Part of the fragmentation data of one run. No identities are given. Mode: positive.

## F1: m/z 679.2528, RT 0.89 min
# abundant (> 20 %)
337.103,365.134,366.139
# less abundant (5–20 %)
105.033,223.041,238.967,338.105,339.106,348.078,365.247,385.217,441.124,544.115,578.529,630.458
# low abundance (≤ 5 %)
321.106,367.147

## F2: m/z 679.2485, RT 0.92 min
# abundant (> 20 %)
337.102,365.133,366.138
# less abundant (5–20 %)
105.035,287.021,336.937,338.105,367.140,383.103,444.102
# low abundance (≤ 5 %)
277.078,316.121,327.041,332.141,337.192,341.279,365.444,366.947,383.213,384.164,448.070,501.235,530.058,534.580,580.539,622.338,631.072,663.165

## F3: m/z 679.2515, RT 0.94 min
# abundant (> 20 %)
337.103,338.106,365.133,366.136
# less abundant (5–20 %)
123.081,137.055,243.093,251.034,257.070,321.210,335.147,337.145,367.140,368.136,385.235,387.930,392.832,396.145,397.044,401.956,506.232,518.998,632.227,645.806,652.558,662.484
# low abundance (≤ 5 %)
149.061,382.024

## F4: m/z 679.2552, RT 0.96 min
# abundant (> 20 %)
337.101,365.133,366.135
# less abundant (5–20 %)
338.104
# low abundance (≤ 5 %)
157.081,275.112,302.938,367.140,659.565

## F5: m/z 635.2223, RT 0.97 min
# abundant (> 20 %)
337.102
# less abundant (5–20 %)
338.104,339.111
# low abundance (≤ 5 %)
405.988,594.519

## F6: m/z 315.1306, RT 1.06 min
# abundant (> 20 %)
105.033,149.059,177.090
# less abundant (5–20 %)
150.060,178.092,313.158
# low abundance (≤ 5 %)
179.098

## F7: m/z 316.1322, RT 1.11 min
# abundant (> 20 %)
105.032,149.059,177.090
# less abundant (5–20 %)
106.039,150.059,157.081,178.095

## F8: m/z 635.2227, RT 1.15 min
# abundant (> 20 %)
337.104
# less abundant (5–20 %)
105.035,205.098,323.087,323.137,338.106,339.109,365.137,398.127,459.044,524.074,590.073,597.456,609.068,633.012

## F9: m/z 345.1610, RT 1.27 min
# abundant (> 20 %)
105.032,163.074,164.075
# less abundant (5–20 %)
137.129,146.831,165.054,175.076,177.039,207.101,266.034,279.037,285.030,288.957,292.150,305.129,327.083
# low abundance (≤ 5 %)
106.036

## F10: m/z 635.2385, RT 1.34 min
# abundant (> 20 %)
337.102,338.105
# less abundant (5–20 %)
311.191,335.131,339.114,365.137,398.083,401.088,441.303,464.693,520.988,537.693,572.044

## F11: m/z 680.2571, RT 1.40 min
# abundant (> 20 %)
337.104,365.134
# less abundant (5–20 %)
338.108,366.136
# low abundance (≤ 5 %)
367.146,462.535,652.041

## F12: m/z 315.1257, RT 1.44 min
# abundant (> 20 %)
105.032,149.058,177.088
# less abundant (5–20 %)
106.034,150.061,178.092,208.032,313.159
# low abundance (≤ 5 %)
128.987,183.100,207.041,217.078,223.056,226.030,246.041,255.060,300.063

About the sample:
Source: Homo sapiens
Instrument: maXis
Sample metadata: material: skin swab
Title: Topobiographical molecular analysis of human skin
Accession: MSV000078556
